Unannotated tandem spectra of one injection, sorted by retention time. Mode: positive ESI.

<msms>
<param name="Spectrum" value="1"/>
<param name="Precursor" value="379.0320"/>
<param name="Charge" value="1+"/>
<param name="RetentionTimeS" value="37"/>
<data>
<ion m_z="174.9691" intensity="13"/>
<ion m_z="216.9799" intensity="100"/>
<ion m_z="227.0006" intensity="14"/>
<ion m_z="233.9826" intensity="37"/>
<ion m_z="234.9896" intensity="12"/>
<ion m_z="241.9877" intensity="9"/>
<ion m_z="242.9956" intensity="81"/>
<ion m_z="258.0064" intensity="22"/>
<ion m_z="277.0010" intensity="20"/>
<ion m_z="303.0163" intensity="13"/>
</data>
</msms>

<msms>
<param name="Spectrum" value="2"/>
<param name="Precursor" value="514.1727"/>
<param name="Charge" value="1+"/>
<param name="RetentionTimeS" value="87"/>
<data>
<ion m_z="270.0663" intensity="3"/>
<ion m_z="314.0561" intensity="2"/>
<ion m_z="332.0669" intensity="3"/>
<ion m_z="397.1301" intensity="12"/>
<ion m_z="414.1567" intensity="100"/>
<ion m_z="415.1596" intensity="12"/>
<ion m_z="468.1674" intensity="10"/>
<ion m_z="496.1622" intensity="26"/>
<ion m_z="497.1656" intensity="4"/>
<ion m_z="514.1729" intensity="19"/>
</data>
</msms>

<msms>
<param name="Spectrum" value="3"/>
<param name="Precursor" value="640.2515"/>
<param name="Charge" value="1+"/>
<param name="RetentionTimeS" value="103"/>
<data>
<ion m_z="471.1789" intensity="4"/>
<ion m_z="523.2096" intensity="13"/>
<ion m_z="524.2128" intensity="2"/>
<ion m_z="540.2369" intensity="2"/>
<ion m_z="553.1837" intensity="2"/>
<ion m_z="554.1691" intensity="4"/>
<ion m_z="577.2205" intensity="3"/>
<ion m_z="605.2167" intensity="2"/>
<ion m_z="622.2417" intensity="6"/>
<ion m_z="640.2528" intensity="100"/>
</data>
</msms>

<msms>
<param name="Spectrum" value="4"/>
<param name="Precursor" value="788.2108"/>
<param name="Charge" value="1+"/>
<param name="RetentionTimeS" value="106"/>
<data>
<ion m_z="136.0620" intensity="32"/>
<ion m_z="137.0653" intensity="4"/>
<ion m_z="177.0694" intensity="8"/>
<ion m_z="259.1114" intensity="8"/>
<ion m_z="261.1270" intensity="5"/>
<ion m_z="343.1696" intensity="4"/>
<ion m_z="348.0708" intensity="27"/>
<ion m_z="349.0739" intensity="4"/>
<ion m_z="361.1796" intensity="100"/>
<ion m_z="362.1830" intensity="10"/>
</data>
</msms>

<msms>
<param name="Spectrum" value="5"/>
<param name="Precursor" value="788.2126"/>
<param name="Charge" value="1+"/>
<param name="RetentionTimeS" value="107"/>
<data>
<ion m_z="136.0620" intensity="44"/>
<ion m_z="137.0653" intensity="5"/>
<ion m_z="177.0695" intensity="8"/>
<ion m_z="259.1114" intensity="8"/>
<ion m_z="261.1270" intensity="5"/>
<ion m_z="348.0708" intensity="31"/>
<ion m_z="361.1797" intensity="100"/>
<ion m_z="362.1828" intensity="10"/>
<ion m_z="439.1019" intensity="5"/>
<ion m_z="440.1043" intensity="6"/>
</data>
</msms>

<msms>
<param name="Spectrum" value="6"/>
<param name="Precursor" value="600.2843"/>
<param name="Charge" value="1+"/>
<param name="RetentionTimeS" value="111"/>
<data>
<ion m_z="303.1136" intensity="8"/>
<ion m_z="368.1767" intensity="12"/>
<ion m_z="385.2034" intensity="18"/>
<ion m_z="439.2141" intensity="27"/>
<ion m_z="467.2091" intensity="60"/>
<ion m_z="468.2122" intensity="8"/>
<ion m_z="485.2196" intensity="5"/>
<ion m_z="582.2729" intensity="32"/>
<ion m_z="583.2770" intensity="6"/>
<ion m_z="600.2843" intensity="100"/>
</data>
</msms>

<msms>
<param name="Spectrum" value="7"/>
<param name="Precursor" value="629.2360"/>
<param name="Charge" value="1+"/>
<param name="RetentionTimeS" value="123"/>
<data>
<ion m_z="314.0563" intensity="6"/>
<ion m_z="315.0641" intensity="13"/>
<ion m_z="370.1066" intensity="9"/>
<ion m_z="397.1300" intensity="19"/>
<ion m_z="414.1566" intensity="36"/>
<ion m_z="468.1673" intensity="19"/>
<ion m_z="496.1623" intensity="90"/>
<ion m_z="497.1651" intensity="12"/>
<ion m_z="611.2258" intensity="18"/>
<ion m_z="629.2365" intensity="100"/>
</data>
</msms>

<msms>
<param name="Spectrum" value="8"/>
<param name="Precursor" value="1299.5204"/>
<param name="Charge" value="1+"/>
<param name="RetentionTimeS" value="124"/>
<data>
<ion m_z="414.1574" intensity="5"/>
<ion m_z="496.1624" intensity="20"/>
<ion m_z="537.2242" intensity="3"/>
<ion m_z="611.2260" intensity="6"/>
<ion m_z="627.3302" intensity="4"/>
<ion m_z="628.3352" intensity="4"/>
<ion m_z="629.2365" intensity="100"/>
<ion m_z="630.2394" intensity="14"/>
<ion m_z="654.2682" intensity="100"/>
<ion m_z="655.2711" intensity="15"/>
</data>
</msms>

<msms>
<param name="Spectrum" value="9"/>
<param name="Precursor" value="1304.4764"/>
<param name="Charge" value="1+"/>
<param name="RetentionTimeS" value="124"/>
<data>
<ion m_z="629.2368" intensity="2"/>
<ion m_z="649.3112" intensity="3"/>
<ion m_z="650.2261" intensity="2"/>
<ion m_z="650.3145" intensity="3"/>
<ion m_z="651.2184" intensity="100"/>
<ion m_z="652.2216" intensity="12"/>
<ion m_z="676.2505" intensity="43"/>
<ion m_z="677.2526" intensity="6"/>
</data>
</msms>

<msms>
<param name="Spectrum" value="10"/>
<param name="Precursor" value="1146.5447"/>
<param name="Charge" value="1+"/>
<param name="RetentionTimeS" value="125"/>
<data>
<ion m_z="200.0921" intensity="22"/>
<ion m_z="201.1236" intensity="7"/>
<ion m_z="319.2345" intensity="16"/>
<ion m_z="334.1980" intensity="4"/>
<ion m_z="400.2080" intensity="5"/>
<ion m_z="496.1618" intensity="4"/>
<ion m_z="518.3192" intensity="100"/>
<ion m_z="519.3226" intensity="14"/>
<ion m_z="571.2311" intensity="10"/>
<ion m_z="629.2371" intensity="14"/>
</data>
</msms>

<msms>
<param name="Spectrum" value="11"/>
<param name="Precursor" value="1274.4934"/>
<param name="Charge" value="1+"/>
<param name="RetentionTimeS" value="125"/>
<data>
<ion m_z="414.1564" intensity="3"/>
<ion m_z="496.1621" intensity="18"/>
<ion m_z="497.1655" intensity="2"/>
<ion m_z="611.2263" intensity="5"/>
<ion m_z="629.2364" intensity="100"/>
<ion m_z="630.2391" intensity="13"/>
</data>
</msms>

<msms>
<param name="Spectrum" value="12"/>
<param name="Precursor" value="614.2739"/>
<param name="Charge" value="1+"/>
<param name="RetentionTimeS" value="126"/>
<data>
<ion m_z="315.0641" intensity="5"/>
<ion m_z="397.1299" intensity="4"/>
<ion m_z="414.1565" intensity="17"/>
<ion m_z="415.1595" intensity="3"/>
<ion m_z="454.1512" intensity="3"/>
<ion m_z="468.1672" intensity="3"/>
<ion m_z="496.1620" intensity="19"/>
<ion m_z="497.1655" intensity="3"/>
<ion m_z="597.2474" intensity="5"/>
<ion m_z="614.2747" intensity="100"/>
</data>
</msms>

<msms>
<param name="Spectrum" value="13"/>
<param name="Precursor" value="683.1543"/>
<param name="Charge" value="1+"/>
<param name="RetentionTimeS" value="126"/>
<data>
<ion m_z="385.9858" intensity="15"/>
<ion m_z="388.0017" intensity="23"/>
<ion m_z="409.1531" intensity="16"/>
<ion m_z="516.0752" intensity="19"/>
<ion m_z="517.0828" intensity="21"/>
<ion m_z="535.0941" intensity="100"/>
<ion m_z="536.0971" intensity="19"/>
<ion m_z="552.0986" intensity="31"/>
<ion m_z="553.1029" intensity="15"/>
<ion m_z="570.1068" intensity="15"/>
</data>
</msms>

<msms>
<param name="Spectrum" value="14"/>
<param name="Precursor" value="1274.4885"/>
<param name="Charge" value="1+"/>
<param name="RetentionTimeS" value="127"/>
<data>
<ion m_z="414.1569" intensity="4"/>
<ion m_z="496.1622" intensity="21"/>
<ion m_z="497.1648" intensity="2"/>
<ion m_z="611.2250" intensity="7"/>
<ion m_z="629.2363" intensity="100"/>
<ion m_z="630.2386" intensity="12"/>
</data>
</msms>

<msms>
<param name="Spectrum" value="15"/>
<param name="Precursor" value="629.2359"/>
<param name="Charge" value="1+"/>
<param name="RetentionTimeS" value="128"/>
<data>
<ion m_z="314.0562" intensity="6"/>
<ion m_z="315.0640" intensity="12"/>
<ion m_z="370.1063" intensity="8"/>
<ion m_z="397.1300" intensity="18"/>
<ion m_z="414.1565" intensity="35"/>
<ion m_z="468.1672" intensity="19"/>
<ion m_z="496.1622" intensity="89"/>
<ion m_z="497.1649" intensity="12"/>
<ion m_z="611.2256" intensity="17"/>
<ion m_z="629.2363" intensity="100"/>
</data>
</msms>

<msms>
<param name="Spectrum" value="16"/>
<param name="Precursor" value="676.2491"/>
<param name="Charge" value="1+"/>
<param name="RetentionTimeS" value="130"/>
<data>
<ion m_z="379.0570" intensity="1"/>
<ion m_z="414.1570" intensity="1"/>
<ion m_z="415.1590" intensity="1"/>
<ion m_z="496.1621" intensity="2"/>
<ion m_z="497.1653" intensity="4"/>
<ion m_z="498.1677" intensity="2"/>
<ion m_z="612.2264" intensity="1"/>
<ion m_z="630.2393" intensity="11"/>
<ion m_z="631.2416" intensity="7"/>
<ion m_z="676.2503" intensity="100"/>
</data>
</msms>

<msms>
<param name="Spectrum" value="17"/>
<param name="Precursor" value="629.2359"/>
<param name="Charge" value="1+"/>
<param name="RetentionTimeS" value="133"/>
<data>
<ion m_z="314.0563" intensity="5"/>
<ion m_z="315.0640" intensity="11"/>
<ion m_z="370.1064" intensity="7"/>
<ion m_z="397.1299" intensity="17"/>
<ion m_z="414.1565" intensity="34"/>
<ion m_z="468.1672" intensity="19"/>
<ion m_z="496.1622" intensity="88"/>
<ion m_z="497.1650" intensity="13"/>
<ion m_z="611.2256" intensity="18"/>
<ion m_z="629.2363" intensity="100"/>
</data>
</msms>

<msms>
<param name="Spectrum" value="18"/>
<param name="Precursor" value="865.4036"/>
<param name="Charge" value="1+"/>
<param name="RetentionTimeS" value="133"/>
<data>
<ion m_z="116.0707" intensity="15"/>
<ion m_z="212.1032" intensity="34"/>
<ion m_z="277.1299" intensity="24"/>
<ion m_z="295.1405" intensity="100"/>
<ion m_z="313.1511" intensity="25"/>
<ion m_z="390.2142" intensity="67"/>
<ion m_z="408.2248" intensity="78"/>
<ion m_z="409.2084" intensity="16"/>
<ion m_z="426.2355" intensity="32"/>
<ion m_z="541.2984" intensity="9"/>
</data>
</msms>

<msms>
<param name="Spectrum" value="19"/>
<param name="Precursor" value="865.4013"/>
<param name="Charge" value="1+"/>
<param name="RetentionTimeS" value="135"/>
<data>
<ion m_z="116.0708" intensity="18"/>
<ion m_z="212.1032" intensity="35"/>
<ion m_z="277.1300" intensity="25"/>
<ion m_z="295.1405" intensity="100"/>
<ion m_z="313.1509" intensity="33"/>
<ion m_z="390.2142" intensity="70"/>
<ion m_z="408.2248" intensity="86"/>
<ion m_z="409.2056" intensity="13"/>
<ion m_z="426.2351" intensity="32"/>
<ion m_z="541.2976" intensity="8"/>
</data>
</msms>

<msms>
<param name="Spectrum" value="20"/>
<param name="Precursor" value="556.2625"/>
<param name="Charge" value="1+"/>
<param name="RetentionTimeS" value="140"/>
<data>
<ion m_z="116.0708" intensity="8"/>
<ion m_z="185.0923" intensity="7"/>
<ion m_z="213.0873" intensity="22"/>
<ion m_z="229.1551" intensity="4"/>
<ion m_z="310.1038" intensity="9"/>
<ion m_z="326.1716" intensity="3"/>
<ion m_z="328.1144" intensity="100"/>
<ion m_z="329.1180" intensity="9"/>
<ion m_z="413.2037" intensity="13"/>
<ion m_z="441.1986" intensity="14"/>
</data>
</msms>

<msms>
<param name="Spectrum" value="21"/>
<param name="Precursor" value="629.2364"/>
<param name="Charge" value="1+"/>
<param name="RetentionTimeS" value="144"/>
<data>
<ion m_z="315.0640" intensity="12"/>
<ion m_z="352.0960" intensity="5"/>
<ion m_z="370.1064" intensity="8"/>
<ion m_z="397.1301" intensity="18"/>
<ion m_z="414.1566" intensity="36"/>
<ion m_z="468.1673" intensity="18"/>
<ion m_z="496.1622" intensity="85"/>
<ion m_z="497.1650" intensity="11"/>
<ion m_z="611.2255" intensity="16"/>
<ion m_z="629.2363" intensity="100"/>
</data>
</msms>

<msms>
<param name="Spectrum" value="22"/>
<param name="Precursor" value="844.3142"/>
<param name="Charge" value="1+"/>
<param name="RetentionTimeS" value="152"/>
<data>
<ion m_z="137.0461" intensity="13"/>
<ion m_z="397.1303" intensity="16"/>
<ion m_z="414.1567" intensity="39"/>
<ion m_z="468.1664" intensity="21"/>
<ion m_z="496.1621" intensity="100"/>
<ion m_z="497.1649" intensity="12"/>
<ion m_z="502.1719" intensity="22"/>
<ion m_z="614.2702" intensity="12"/>
<ion m_z="726.2845" intensity="13"/>
<ion m_z="844.3169" intensity="54"/>
</data>
</msms>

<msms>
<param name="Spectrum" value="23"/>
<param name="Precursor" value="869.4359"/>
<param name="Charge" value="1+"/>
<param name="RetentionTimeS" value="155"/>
<data>
<ion m_z="119.1181" intensity="6"/>
<ion m_z="201.1236" intensity="58"/>
<ion m_z="243.1343" intensity="100"/>
<ion m_z="244.1382" intensity="5"/>
<ion m_z="265.1399" intensity="16"/>
<ion m_z="319.2346" intensity="10"/>
<ion m_z="401.2399" intensity="7"/>
<ion m_z="427.1931" intensity="6"/>
<ion m_z="443.2512" intensity="9"/>
<ion m_z="465.2563" intensity="33"/>
</data>
</msms>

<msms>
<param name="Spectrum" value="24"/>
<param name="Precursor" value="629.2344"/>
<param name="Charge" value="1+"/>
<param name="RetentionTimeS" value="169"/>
<data>
<ion m_z="314.0562" intensity="7"/>
<ion m_z="315.0648" intensity="11"/>
<ion m_z="370.1064" intensity="9"/>
<ion m_z="397.1295" intensity="16"/>
<ion m_z="414.1567" intensity="33"/>
<ion m_z="468.1671" intensity="20"/>
<ion m_z="496.1622" intensity="91"/>
<ion m_z="497.1648" intensity="14"/>
<ion m_z="611.2261" intensity="17"/>
<ion m_z="629.2363" intensity="100"/>
</data>
</msms>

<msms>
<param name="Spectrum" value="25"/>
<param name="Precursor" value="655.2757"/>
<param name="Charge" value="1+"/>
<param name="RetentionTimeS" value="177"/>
<data>
<ion m_z="237.0323" intensity="15"/>
<ion m_z="239.0480" intensity="16"/>
<ion m_z="255.0430" intensity="24"/>
<ion m_z="257.0583" intensity="22"/>
<ion m_z="295.0747" intensity="28"/>
<ion m_z="311.0692" intensity="17"/>
<ion m_z="338.0802" intensity="22"/>
<ion m_z="378.1474" intensity="16"/>
<ion m_z="419.1378" intensity="22"/>
<ion m_z="655.2721" intensity="100"/>
</data>
</msms>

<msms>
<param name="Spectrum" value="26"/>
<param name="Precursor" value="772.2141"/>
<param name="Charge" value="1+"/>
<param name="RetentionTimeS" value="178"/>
<data>
<ion m_z="136.0620" intensity="22"/>
<ion m_z="159.0590" intensity="7"/>
<ion m_z="184.0971" intensity="3"/>
<ion m_z="243.1166" intensity="11"/>
<ion m_z="261.1271" intensity="8"/>
<ion m_z="345.1849" intensity="100"/>
<ion m_z="346.1880" intensity="10"/>
<ion m_z="348.0709" intensity="21"/>
</data>
</msms>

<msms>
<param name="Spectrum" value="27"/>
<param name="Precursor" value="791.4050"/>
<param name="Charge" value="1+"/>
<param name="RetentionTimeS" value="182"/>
<data>
<ion m_z="183.1130" intensity="5"/>
<ion m_z="201.1237" intensity="50"/>
<ion m_z="231.1344" intensity="7"/>
<ion m_z="243.1344" intensity="100"/>
<ion m_z="244.1379" intensity="5"/>
<ion m_z="349.1611" intensity="58"/>
<ion m_z="350.1650" intensity="5"/>
<ion m_z="401.2410" intensity="7"/>
<ion m_z="443.2502" intensity="6"/>
<ion m_z="549.2771" intensity="17"/>
</data>
</msms>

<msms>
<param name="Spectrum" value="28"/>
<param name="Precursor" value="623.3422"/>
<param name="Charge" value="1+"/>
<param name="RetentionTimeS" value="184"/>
<data>
<ion m_z="223.1057" intensity="2"/>
<ion m_z="240.0846" intensity="2"/>
<ion m_z="323.2063" intensity="3"/>
<ion m_z="340.1848" intensity="2"/>
<ion m_z="405.2116" intensity="3"/>
<ion m_z="423.2220" intensity="4"/>
<ion m_z="440.2013" intensity="2"/>
<ion m_z="523.3222" intensity="3"/>
<ion m_z="606.3116" intensity="4"/>
<ion m_z="623.3418" intensity="100"/>
</data>
</msms>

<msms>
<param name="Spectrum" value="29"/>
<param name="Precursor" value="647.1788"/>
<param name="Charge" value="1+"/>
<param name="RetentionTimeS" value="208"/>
<data>
<ion m_z="539.1737" intensity="53"/>
<ion m_z="555.1691" intensity="55"/>
<ion m_z="565.1526" intensity="59"/>
<ion m_z="583.1634" intensity="88"/>
<ion m_z="601.1741" intensity="61"/>
<ion m_z="606.1805" intensity="31"/>
<ion m_z="611.1585" intensity="100"/>
<ion m_z="624.1898" intensity="40"/>
<ion m_z="629.1688" intensity="59"/>
<ion m_z="632.3913" intensity="26"/>
</data>
</msms>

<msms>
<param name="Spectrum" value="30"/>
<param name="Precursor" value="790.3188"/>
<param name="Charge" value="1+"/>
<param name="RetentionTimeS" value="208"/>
<data>
<ion m_z="299.0689" intensity="7"/>
<ion m_z="397.1303" intensity="14"/>
<ion m_z="414.1568" intensity="46"/>
<ion m_z="468.1670" intensity="11"/>
<ion m_z="480.1664" intensity="6"/>
<ion m_z="496.1622" intensity="45"/>
<ion m_z="531.1913" intensity="7"/>
<ion m_z="548.1929" intensity="12"/>
<ion m_z="772.3096" intensity="10"/>
<ion m_z="790.3206" intensity="100"/>
</data>
</msms>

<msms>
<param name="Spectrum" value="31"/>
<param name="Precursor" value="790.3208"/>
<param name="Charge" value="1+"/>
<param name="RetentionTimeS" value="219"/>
<data>
<ion m_z="315.0643" intensity="7"/>
<ion m_z="397.1302" intensity="15"/>
<ion m_z="414.1567" intensity="45"/>
<ion m_z="468.1671" intensity="21"/>
<ion m_z="480.1678" intensity="7"/>
<ion m_z="496.1620" intensity="51"/>
<ion m_z="497.1647" intensity="7"/>
<ion m_z="548.1938" intensity="10"/>
<ion m_z="772.3115" intensity="6"/>
<ion m_z="790.3204" intensity="100"/>
</data>
</msms>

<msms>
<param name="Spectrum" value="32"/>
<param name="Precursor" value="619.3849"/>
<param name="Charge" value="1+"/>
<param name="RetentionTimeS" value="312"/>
<data>
<ion m_z="105.0701" intensity="100"/>
<ion m_z="107.0857" intensity="61"/>
<ion m_z="119.0857" intensity="66"/>
<ion m_z="121.0650" intensity="71"/>
<ion m_z="131.0857" intensity="100"/>
<ion m_z="133.1013" intensity="68"/>
<ion m_z="145.1014" intensity="73"/>
<ion m_z="167.0705" intensity="96"/>
<ion m_z="197.1175" intensity="89"/>
<ion m_z="237.1125" intensity="69"/>
</data>
</msms>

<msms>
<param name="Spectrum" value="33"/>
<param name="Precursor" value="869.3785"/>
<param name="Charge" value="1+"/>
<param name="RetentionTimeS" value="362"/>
<data>
<ion m_z="109.0286" intensity="6"/>
<ion m_z="127.0392" intensity="5"/>
<ion m_z="163.0605" intensity="4"/>
<ion m_z="173.0213" intensity="33"/>
<ion m_z="211.2060" intensity="6"/>
<ion m_z="261.0374" intensity="54"/>
<ion m_z="285.2430" intensity="6"/>
<ion m_z="335.0743" intensity="100"/>
<ion m_z="336.0779" intensity="4"/>
<ion m_z="355.2485" intensity="9"/>
</data>
</msms>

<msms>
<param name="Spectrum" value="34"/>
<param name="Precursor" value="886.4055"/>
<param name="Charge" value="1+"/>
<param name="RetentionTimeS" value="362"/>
<data>
<ion m_z="109.0285" intensity="4"/>
<ion m_z="163.0603" intensity="3"/>
<ion m_z="173.0213" intensity="21"/>
<ion m_z="211.2060" intensity="6"/>
<ion m_z="261.0374" intensity="33"/>
<ion m_z="285.2426" intensity="6"/>
<ion m_z="335.0742" intensity="100"/>
<ion m_z="336.0776" intensity="6"/>
<ion m_z="355.2485" intensity="7"/>
<ion m_z="373.2585" intensity="2"/>
</data>
</msms>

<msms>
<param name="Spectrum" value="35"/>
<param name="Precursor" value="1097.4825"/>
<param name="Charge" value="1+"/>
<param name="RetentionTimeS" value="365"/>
<data>
<ion m_z="173.0924" intensity="15"/>
<ion m_z="191.1029" intensity="25"/>
<ion m_z="257.1136" intensity="21"/>
<ion m_z="301.1388" intensity="13"/>
<ion m_z="302.1351" intensity="55"/>
<ion m_z="319.1618" intensity="31"/>
<ion m_z="329.1348" intensity="16"/>
<ion m_z="445.1937" intensity="39"/>
<ion m_z="462.2203" intensity="100"/>
<ion m_z="647.2894" intensity="18"/>
</data>
</msms>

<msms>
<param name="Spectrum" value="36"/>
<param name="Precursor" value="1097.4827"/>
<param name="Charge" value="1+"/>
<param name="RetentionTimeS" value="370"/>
<data>
<ion m_z="173.0923" intensity="15"/>
<ion m_z="191.1028" intensity="28"/>
<ion m_z="257.1136" intensity="20"/>
<ion m_z="301.1388" intensity="14"/>
<ion m_z="302.1350" intensity="58"/>
<ion m_z="319.1617" intensity="29"/>
<ion m_z="329.1347" intensity="17"/>
<ion m_z="445.1935" intensity="39"/>
<ion m_z="462.2202" intensity="100"/>
<ion m_z="647.2892" intensity="18"/>
</data>
</msms>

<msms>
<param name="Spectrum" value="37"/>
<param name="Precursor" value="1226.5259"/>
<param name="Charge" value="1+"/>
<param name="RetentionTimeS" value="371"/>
<data>
<ion m_z="147.0766" intensity="9"/>
<ion m_z="290.1350" intensity="9"/>
<ion m_z="319.1616" intensity="49"/>
<ion m_z="359.1566" intensity="81"/>
<ion m_z="448.2044" intensity="54"/>
<ion m_z="484.2046" intensity="27"/>
<ion m_z="502.2150" intensity="38"/>
<ion m_z="591.2630" intensity="100"/>
<ion m_z="592.2658" intensity="9"/>
<ion m_z="776.3315" intensity="25"/>
</data>
</msms>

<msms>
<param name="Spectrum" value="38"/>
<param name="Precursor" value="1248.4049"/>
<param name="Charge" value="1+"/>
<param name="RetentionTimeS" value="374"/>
<data>
<ion m_z="142.0266" intensity="11"/>
<ion m_z="184.0372" intensity="8"/>
<ion m_z="243.0267" intensity="9"/>
<ion m_z="268.0585" intensity="16"/>
<ion m_z="286.0691" intensity="38"/>
<ion m_z="299.2586" intensity="100"/>
<ion m_z="485.0465" intensity="13"/>
<ion m_z="613.2444" intensity="7"/>
<ion m_z="798.3140" intensity="94"/>
<ion m_z="799.3192" intensity="10"/>
</data>
</msms>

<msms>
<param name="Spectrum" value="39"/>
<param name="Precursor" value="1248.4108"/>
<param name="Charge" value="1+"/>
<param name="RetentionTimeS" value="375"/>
<data>
<ion m_z="142.0266" intensity="10"/>
<ion m_z="184.0373" intensity="7"/>
<ion m_z="243.0268" intensity="11"/>
<ion m_z="268.0586" intensity="17"/>
<ion m_z="286.0690" intensity="39"/>
<ion m_z="299.2585" intensity="100"/>
<ion m_z="485.0461" intensity="10"/>
<ion m_z="613.2441" intensity="7"/>
<ion m_z="798.3138" intensity="76"/>
<ion m_z="799.3171" intensity="7"/>
</data>
</msms>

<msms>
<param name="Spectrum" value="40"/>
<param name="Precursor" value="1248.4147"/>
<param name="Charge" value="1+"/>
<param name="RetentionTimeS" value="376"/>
<data>
<ion m_z="142.0266" intensity="9"/>
<ion m_z="184.0371" intensity="7"/>
<ion m_z="243.0266" intensity="10"/>
<ion m_z="268.0584" intensity="14"/>
<ion m_z="286.0689" intensity="37"/>
<ion m_z="299.2585" intensity="100"/>
<ion m_z="300.2615" intensity="7"/>
<ion m_z="423.0906" intensity="6"/>
<ion m_z="485.0467" intensity="11"/>
<ion m_z="798.3137" intensity="63"/>
</data>
</msms>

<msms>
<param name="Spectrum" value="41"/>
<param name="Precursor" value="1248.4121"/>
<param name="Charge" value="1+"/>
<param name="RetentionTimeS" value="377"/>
<data>
<ion m_z="142.0266" intensity="9"/>
<ion m_z="184.0369" intensity="5"/>
<ion m_z="243.0270" intensity="9"/>
<ion m_z="250.0474" intensity="6"/>
<ion m_z="268.0583" intensity="15"/>
<ion m_z="286.0690" intensity="36"/>
<ion m_z="299.2585" intensity="100"/>
<ion m_z="300.2611" intensity="6"/>
<ion m_z="485.0462" intensity="9"/>
<ion m_z="798.3135" intensity="55"/>
</data>
</msms>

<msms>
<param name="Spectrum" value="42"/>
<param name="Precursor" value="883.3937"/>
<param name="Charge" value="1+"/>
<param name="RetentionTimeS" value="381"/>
<data>
<ion m_z="109.0285" intensity="5"/>
<ion m_z="127.0391" intensity="5"/>
<ion m_z="155.0105" intensity="3"/>
<ion m_z="163.0603" intensity="4"/>
<ion m_z="173.0212" intensity="34"/>
<ion m_z="261.0373" intensity="54"/>
<ion m_z="299.2588" intensity="2"/>
<ion m_z="335.0742" intensity="100"/>
<ion m_z="336.0777" intensity="5"/>
<ion m_z="369.2641" intensity="8"/>
</data>
</msms>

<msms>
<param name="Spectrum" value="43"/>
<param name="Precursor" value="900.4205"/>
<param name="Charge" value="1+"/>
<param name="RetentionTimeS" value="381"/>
<data>
<ion m_z="109.0286" intensity="3"/>
<ion m_z="127.0391" intensity="3"/>
<ion m_z="163.0604" intensity="2"/>
<ion m_z="173.0212" intensity="20"/>
<ion m_z="261.0374" intensity="33"/>
<ion m_z="299.2584" intensity="2"/>
<ion m_z="335.0742" intensity="100"/>
<ion m_z="336.0778" intensity="5"/>
<ion m_z="369.2640" intensity="8"/>
<ion m_z="387.2747" intensity="3"/>
</data>
</msms>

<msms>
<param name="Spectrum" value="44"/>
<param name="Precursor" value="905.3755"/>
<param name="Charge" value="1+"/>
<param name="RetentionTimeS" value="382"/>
<data>
<ion m_z="176.9926" intensity="13"/>
<ion m_z="203.0528" intensity="6"/>
<ion m_z="265.0085" intensity="6"/>
<ion m_z="357.0563" intensity="100"/>
<ion m_z="358.0598" intensity="5"/>
<ion m_z="519.1094" intensity="16"/>
<ion m_z="581.2706" intensity="2"/>
<ion m_z="589.3205" intensity="14"/>
<ion m_z="743.3239" intensity="59"/>
<ion m_z="744.3270" intensity="10"/>
</data>
</msms>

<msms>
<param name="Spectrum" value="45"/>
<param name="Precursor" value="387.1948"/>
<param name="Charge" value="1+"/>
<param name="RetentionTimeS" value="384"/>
<data>
<ion m_z="105.0700" intensity="11"/>
<ion m_z="115.0867" intensity="2"/>
<ion m_z="119.0493" intensity="9"/>
<ion m_z="175.0157" intensity="14"/>
<ion m_z="231.0783" intensity="5"/>
<ion m_z="275.0682" intensity="10"/>
<ion m_z="331.1310" intensity="100"/>
<ion m_z="332.1344" intensity="11"/>
<ion m_z="387.1941" intensity="7"/>
</data>
</msms>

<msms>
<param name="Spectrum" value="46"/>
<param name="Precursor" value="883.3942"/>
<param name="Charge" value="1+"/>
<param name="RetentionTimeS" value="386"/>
<data>
<ion m_z="109.0285" intensity="6"/>
<ion m_z="155.0106" intensity="5"/>
<ion m_z="163.0603" intensity="5"/>
<ion m_z="173.0212" intensity="35"/>
<ion m_z="225.2216" intensity="6"/>
<ion m_z="261.0373" intensity="55"/>
<ion m_z="299.2584" intensity="13"/>
<ion m_z="335.0741" intensity="100"/>
<ion m_z="336.0776" intensity="5"/>
<ion m_z="369.2640" intensity="9"/>
</data>
</msms>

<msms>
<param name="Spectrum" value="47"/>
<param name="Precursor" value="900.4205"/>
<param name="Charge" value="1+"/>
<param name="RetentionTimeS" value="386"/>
<data>
<ion m_z="109.0285" intensity="3"/>
<ion m_z="127.0391" intensity="3"/>
<ion m_z="173.0211" intensity="19"/>
<ion m_z="225.2215" intensity="5"/>
<ion m_z="261.0373" intensity="33"/>
<ion m_z="299.2584" intensity="10"/>
<ion m_z="335.0741" intensity="100"/>
<ion m_z="336.0775" intensity="5"/>
<ion m_z="369.2640" intensity="8"/>
<ion m_z="387.2747" intensity="3"/>
</data>
</msms>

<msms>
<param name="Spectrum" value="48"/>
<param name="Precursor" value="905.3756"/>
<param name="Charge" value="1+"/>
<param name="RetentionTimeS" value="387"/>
<data>
<ion m_z="176.9926" intensity="14"/>
<ion m_z="203.0528" intensity="7"/>
<ion m_z="265.0087" intensity="7"/>
<ion m_z="357.0563" intensity="100"/>
<ion m_z="358.0601" intensity="4"/>
<ion m_z="519.1091" intensity="13"/>
<ion m_z="581.2703" intensity="7"/>
<ion m_z="589.3206" intensity="18"/>
<ion m_z="743.3239" intensity="61"/>
<ion m_z="744.3271" intensity="8"/>
</data>
</msms>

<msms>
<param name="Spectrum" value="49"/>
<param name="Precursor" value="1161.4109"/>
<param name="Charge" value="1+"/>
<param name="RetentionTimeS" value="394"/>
<data>
<ion m_z="176.9925" intensity="16"/>
<ion m_z="265.0087" intensity="32"/>
<ion m_z="357.0564" intensity="100"/>
<ion m_z="409.0512" intensity="22"/>
<ion m_z="427.0621" intensity="53"/>
<ion m_z="603.3367" intensity="9"/>
<ion m_z="607.1249" intensity="27"/>
<ion m_z="757.3390" intensity="46"/>
<ion m_z="761.1290" intensity="97"/>
<ion m_z="762.1320" intensity="9"/>
</data>
</msms>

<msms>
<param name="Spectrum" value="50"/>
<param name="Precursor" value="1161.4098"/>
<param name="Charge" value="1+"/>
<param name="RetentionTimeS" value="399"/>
<data>
<ion m_z="176.9927" intensity="14"/>
<ion m_z="265.0088" intensity="25"/>
<ion m_z="357.0564" intensity="100"/>
<ion m_z="409.0515" intensity="18"/>
<ion m_z="427.0620" intensity="49"/>
<ion m_z="603.3365" intensity="12"/>
<ion m_z="607.1258" intensity="24"/>
<ion m_z="669.0793" intensity="12"/>
<ion m_z="757.3390" intensity="45"/>
<ion m_z="761.1290" intensity="89"/>
</data>
</msms>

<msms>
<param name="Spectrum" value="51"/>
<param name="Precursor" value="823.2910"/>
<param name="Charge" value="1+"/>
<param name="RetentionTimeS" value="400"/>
<data>
<ion m_z="265.0088" intensity="52"/>
<ion m_z="283.0193" intensity="39"/>
<ion m_z="299.2586" intensity="76"/>
<ion m_z="344.9752" intensity="100"/>
<ion m_z="401.2068" intensity="45"/>
<ion m_z="507.0281" intensity="34"/>
<ion m_z="525.0390" intensity="57"/>
<ion m_z="581.2711" intensity="46"/>
<ion m_z="643.2264" intensity="54"/>
<ion m_z="823.2899" intensity="38"/>
</data>
</msms>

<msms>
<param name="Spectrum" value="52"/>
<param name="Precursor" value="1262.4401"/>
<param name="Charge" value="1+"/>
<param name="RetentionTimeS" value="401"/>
<data>
<ion m_z="142.0268" intensity="7"/>
<ion m_z="152.0709" intensity="7"/>
<ion m_z="184.0370" intensity="7"/>
<ion m_z="243.0268" intensity="11"/>
<ion m_z="268.0584" intensity="15"/>
<ion m_z="286.0690" intensity="40"/>
<ion m_z="313.2741" intensity="100"/>
<ion m_z="314.2772" intensity="8"/>
<ion m_z="467.0348" intensity="5"/>
<ion m_z="485.0465" intensity="9"/>
</data>
</msms>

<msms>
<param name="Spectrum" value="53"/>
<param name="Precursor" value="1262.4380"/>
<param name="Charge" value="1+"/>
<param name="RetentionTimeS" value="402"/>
<data>
<ion m_z="142.0269" intensity="11"/>
<ion m_z="184.0372" intensity="6"/>
<ion m_z="243.0269" intensity="9"/>
<ion m_z="250.0478" intensity="5"/>
<ion m_z="268.0584" intensity="17"/>
<ion m_z="286.0691" intensity="39"/>
<ion m_z="313.2743" intensity="100"/>
<ion m_z="314.2774" intensity="5"/>
<ion m_z="423.0895" intensity="6"/>
<ion m_z="485.0477" intensity="10"/>
</data>
</msms>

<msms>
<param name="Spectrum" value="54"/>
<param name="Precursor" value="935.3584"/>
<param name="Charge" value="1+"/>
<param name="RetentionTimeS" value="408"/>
<data>
<ion m_z="373.0302" intensity="95"/>
<ion m_z="381.0711" intensity="17"/>
<ion m_z="399.0815" intensity="20"/>
<ion m_z="535.0753" intensity="29"/>
<ion m_z="543.1237" intensity="100"/>
<ion m_z="619.3018" intensity="20"/>
<ion m_z="773.3104" intensity="60"/>
<ion m_z="781.3544" intensity="89"/>
<ion m_z="782.3532" intensity="23"/>
<ion m_z="935.3569" intensity="77"/>
</data>
</msms>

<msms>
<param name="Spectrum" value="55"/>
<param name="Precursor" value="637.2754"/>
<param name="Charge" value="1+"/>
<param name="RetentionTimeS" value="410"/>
<data>
<ion m_z="155.0107" intensity="10"/>
<ion m_z="173.0212" intensity="3"/>
<ion m_z="211.0368" intensity="3"/>
<ion m_z="229.0475" intensity="4"/>
<ion m_z="247.0582" intensity="2"/>
<ion m_z="291.0033" intensity="4"/>
<ion m_z="311.2586" intensity="100"/>
<ion m_z="312.2618" intensity="12"/>
<ion m_z="447.2518" intensity="3"/>
</data>
</msms>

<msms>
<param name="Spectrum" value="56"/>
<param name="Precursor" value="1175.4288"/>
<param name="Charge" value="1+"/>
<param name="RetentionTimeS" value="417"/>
<data>
<ion m_z="176.9926" intensity="14"/>
<ion m_z="265.0088" intensity="33"/>
<ion m_z="299.2580" intensity="11"/>
<ion m_z="357.0563" intensity="100"/>
<ion m_z="409.0513" intensity="18"/>
<ion m_z="427.0619" intensity="45"/>
<ion m_z="607.1259" intensity="26"/>
<ion m_z="669.0795" intensity="10"/>
<ion m_z="761.1288" intensity="93"/>
<ion m_z="771.3552" intensity="38"/>
</data>
</msms>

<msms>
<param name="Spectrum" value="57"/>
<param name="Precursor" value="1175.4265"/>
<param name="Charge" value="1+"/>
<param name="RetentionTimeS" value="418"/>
<data>
<ion m_z="176.9926" intensity="15"/>
<ion m_z="265.0088" intensity="29"/>
<ion m_z="299.2581" intensity="12"/>
<ion m_z="357.0565" intensity="100"/>
<ion m_z="409.0509" intensity="18"/>
<ion m_z="427.0619" intensity="39"/>
<ion m_z="607.1254" intensity="24"/>
<ion m_z="617.3518" intensity="11"/>
<ion m_z="761.1292" intensity="99"/>
<ion m_z="771.3549" intensity="50"/>
</data>
</msms>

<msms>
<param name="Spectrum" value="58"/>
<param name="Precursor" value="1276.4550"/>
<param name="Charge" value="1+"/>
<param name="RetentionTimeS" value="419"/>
<data>
<ion m_z="142.0266" intensity="8"/>
<ion m_z="152.0708" intensity="6"/>
<ion m_z="184.0374" intensity="5"/>
<ion m_z="243.0267" intensity="9"/>
<ion m_z="268.0585" intensity="15"/>
<ion m_z="286.0691" intensity="33"/>
<ion m_z="322.9930" intensity="4"/>
<ion m_z="327.2899" intensity="100"/>
<ion m_z="328.2923" intensity="5"/>
<ion m_z="485.0454" intensity="9"/>
</data>
</msms>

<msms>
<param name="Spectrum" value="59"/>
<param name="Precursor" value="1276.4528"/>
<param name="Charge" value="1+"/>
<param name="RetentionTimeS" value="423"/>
<data>
<ion m_z="142.0268" intensity="11"/>
<ion m_z="152.0707" intensity="6"/>
<ion m_z="243.0267" intensity="11"/>
<ion m_z="250.0484" intensity="6"/>
<ion m_z="268.0585" intensity="19"/>
<ion m_z="286.0692" intensity="36"/>
<ion m_z="327.2899" intensity="100"/>
<ion m_z="328.2932" intensity="6"/>
<ion m_z="423.0910" intensity="7"/>
<ion m_z="485.0463" intensity="10"/>
</data>
</msms>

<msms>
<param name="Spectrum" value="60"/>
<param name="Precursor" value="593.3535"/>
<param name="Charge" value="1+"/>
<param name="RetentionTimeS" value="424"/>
<data>
<ion m_z="127.0327" intensity="5"/>
<ion m_z="185.0983" intensity="3"/>
<ion m_z="210.0916" intensity="13"/>
<ion m_z="364.2641" intensity="57"/>
<ion m_z="365.2677" intensity="10"/>
<ion m_z="490.2890" intensity="4"/>
<ion m_z="549.3630" intensity="100"/>
<ion m_z="550.3661" intensity="26"/>
</data>
</msms>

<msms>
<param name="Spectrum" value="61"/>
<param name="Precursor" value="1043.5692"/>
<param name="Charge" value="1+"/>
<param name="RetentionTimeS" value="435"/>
<data>
<ion m_z="155.0106" intensity="18"/>
<ion m_z="299.2585" intensity="68"/>
<ion m_z="300.2623" intensity="6"/>
<ion m_z="313.2742" intensity="100"/>
<ion m_z="314.2775" intensity="11"/>
<ion m_z="317.0636" intensity="4"/>
<ion m_z="393.2401" intensity="4"/>
<ion m_z="401.2907" intensity="3"/>
<ion m_z="435.2514" intensity="12"/>
<ion m_z="537.2841" intensity="3"/>
</data>
</msms>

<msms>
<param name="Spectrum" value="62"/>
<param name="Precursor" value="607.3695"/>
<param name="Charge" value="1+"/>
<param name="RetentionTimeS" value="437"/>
<data>
<ion m_z="123.0806" intensity="3"/>
<ion m_z="127.0327" intensity="5"/>
<ion m_z="185.0985" intensity="3"/>
<ion m_z="210.0918" intensity="12"/>
<ion m_z="299.2581" intensity="2"/>
<ion m_z="378.2799" intensity="55"/>
<ion m_z="379.2834" intensity="9"/>
<ion m_z="504.3057" intensity="4"/>
<ion m_z="563.3790" intensity="100"/>
<ion m_z="564.3823" intensity="26"/>
</data>
</msms>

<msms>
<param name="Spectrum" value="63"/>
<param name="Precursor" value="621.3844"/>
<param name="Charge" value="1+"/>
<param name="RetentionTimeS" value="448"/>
<data>
<ion m_z="127.0326" intensity="5"/>
<ion m_z="210.0916" intensity="14"/>
<ion m_z="283.0192" intensity="7"/>
<ion m_z="313.2742" intensity="14"/>
<ion m_z="339.2895" intensity="4"/>
<ion m_z="392.2954" intensity="54"/>
<ion m_z="393.2988" intensity="9"/>
<ion m_z="441.2383" intensity="9"/>
<ion m_z="577.3943" intensity="100"/>
<ion m_z="578.3976" intensity="28"/>
</data>
</msms>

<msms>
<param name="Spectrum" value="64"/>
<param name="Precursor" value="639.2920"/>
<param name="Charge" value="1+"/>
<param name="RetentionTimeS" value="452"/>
<data>
<ion m_z="155.0106" intensity="10"/>
<ion m_z="173.0213" intensity="2"/>
<ion m_z="211.0369" intensity="2"/>
<ion m_z="229.0475" intensity="3"/>
<ion m_z="247.0581" intensity="2"/>
<ion m_z="291.0033" intensity="4"/>
<ion m_z="313.2742" intensity="100"/>
<ion m_z="314.2775" intensity="13"/>
<ion m_z="449.2667" intensity="3"/>
</data>
</msms>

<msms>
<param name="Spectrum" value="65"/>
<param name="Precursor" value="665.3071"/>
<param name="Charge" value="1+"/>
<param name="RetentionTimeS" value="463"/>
<data>
<ion m_z="109.1013" intensity="2"/>
<ion m_z="155.0106" intensity="12"/>
<ion m_z="173.0213" intensity="3"/>
<ion m_z="211.0370" intensity="2"/>
<ion m_z="229.0475" intensity="4"/>
<ion m_z="247.0583" intensity="3"/>
<ion m_z="291.0035" intensity="4"/>
<ion m_z="339.2899" intensity="100"/>
<ion m_z="340.2933" intensity="15"/>
<ion m_z="475.2828" intensity="2"/>
</data>
</msms>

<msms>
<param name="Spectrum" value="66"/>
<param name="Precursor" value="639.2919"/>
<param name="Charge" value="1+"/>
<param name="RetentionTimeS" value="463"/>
<data>
<ion m_z="155.0106" intensity="9"/>
<ion m_z="173.0212" intensity="2"/>
<ion m_z="229.0476" intensity="3"/>
<ion m_z="247.0580" intensity="2"/>
<ion m_z="291.0030" intensity="3"/>
<ion m_z="313.2741" intensity="100"/>
<ion m_z="314.2773" intensity="11"/>
<ion m_z="449.2664" intensity="3"/>
</data>
</msms>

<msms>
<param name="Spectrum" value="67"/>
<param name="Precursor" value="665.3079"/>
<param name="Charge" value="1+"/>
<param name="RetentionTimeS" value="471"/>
<data>
<ion m_z="109.1013" intensity="3"/>
<ion m_z="155.0106" intensity="12"/>
<ion m_z="173.0212" intensity="2"/>
<ion m_z="211.0368" intensity="2"/>
<ion m_z="229.0474" intensity="3"/>
<ion m_z="247.0578" intensity="2"/>
<ion m_z="291.0036" intensity="4"/>
<ion m_z="339.2900" intensity="100"/>
<ion m_z="340.2934" intensity="14"/>
<ion m_z="475.2827" intensity="2"/>
</data>
</msms>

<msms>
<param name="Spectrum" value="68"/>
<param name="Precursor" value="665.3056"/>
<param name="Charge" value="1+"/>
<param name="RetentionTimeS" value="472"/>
<data>
<ion m_z="109.1014" intensity="2"/>
<ion m_z="155.0107" intensity="12"/>
<ion m_z="173.0211" intensity="4"/>
<ion m_z="211.0373" intensity="3"/>
<ion m_z="229.0477" intensity="3"/>
<ion m_z="247.0580" intensity="2"/>
<ion m_z="291.0035" intensity="4"/>
<ion m_z="339.2901" intensity="100"/>
<ion m_z="340.2934" intensity="14"/>
<ion m_z="475.2819" intensity="3"/>
</data>
</msms>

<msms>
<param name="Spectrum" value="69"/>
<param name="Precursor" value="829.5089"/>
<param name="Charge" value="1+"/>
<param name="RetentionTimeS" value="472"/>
<data>
<ion m_z="123.0419" intensity="2"/>
<ion m_z="322.9937" intensity="3"/>
<ion m_z="327.2899" intensity="48"/>
<ion m_z="328.2930" intensity="9"/>
<ion m_z="379.0197" intensity="2"/>
<ion m_z="469.3311" intensity="2"/>
<ion m_z="711.4460" intensity="2"/>
<ion m_z="811.4971" intensity="9"/>
<ion m_z="812.5031" intensity="3"/>
<ion m_z="829.5078" intensity="100"/>
</data>
</msms>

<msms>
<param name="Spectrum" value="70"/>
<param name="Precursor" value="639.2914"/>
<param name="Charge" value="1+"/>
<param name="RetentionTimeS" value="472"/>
<data>
<ion m_z="123.0806" intensity="2"/>
<ion m_z="155.0106" intensity="11"/>
<ion m_z="173.0214" intensity="3"/>
<ion m_z="211.0369" intensity="2"/>
<ion m_z="229.0475" intensity="3"/>
<ion m_z="247.0582" intensity="2"/>
<ion m_z="291.0032" intensity="4"/>
<ion m_z="313.2742" intensity="100"/>
<ion m_z="314.2775" intensity="12"/>
<ion m_z="449.2665" intensity="2"/>
</data>
</msms>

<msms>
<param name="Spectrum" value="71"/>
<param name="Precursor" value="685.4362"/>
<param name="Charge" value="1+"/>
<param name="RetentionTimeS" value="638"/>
<data>
<ion m_z="121.0623" intensity="5"/>
<ion m_z="123.0417" intensity="16"/>
<ion m_z="137.0573" intensity="5"/>
<ion m_z="195.0993" intensity="7"/>
<ion m_z="209.0784" intensity="5"/>
<ion m_z="237.1104" intensity="4"/>
<ion m_z="251.1258" intensity="6"/>
<ion m_z="267.1201" intensity="8"/>
<ion m_z="313.1624" intensity="5"/>
<ion m_z="685.4370" intensity="100"/>
</data>
</msms>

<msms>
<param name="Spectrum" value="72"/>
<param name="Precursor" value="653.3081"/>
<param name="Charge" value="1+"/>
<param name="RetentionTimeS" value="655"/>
<data>
<ion m_z="155.0107" intensity="11"/>
<ion m_z="173.0213" intensity="3"/>
<ion m_z="211.0370" intensity="3"/>
<ion m_z="229.0475" intensity="3"/>
<ion m_z="247.0583" intensity="2"/>
<ion m_z="291.0033" intensity="3"/>
<ion m_z="327.2900" intensity="100"/>
<ion m_z="328.2934" intensity="14"/>
<ion m_z="463.2820" intensity="3"/>
</data>
</msms>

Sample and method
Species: Streptomyces sp.
MS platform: Q Exactive
Time: 14 days
Extract: methanol
Material: culture extract
Method: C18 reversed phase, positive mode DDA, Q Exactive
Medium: ISP-2 agar
Study: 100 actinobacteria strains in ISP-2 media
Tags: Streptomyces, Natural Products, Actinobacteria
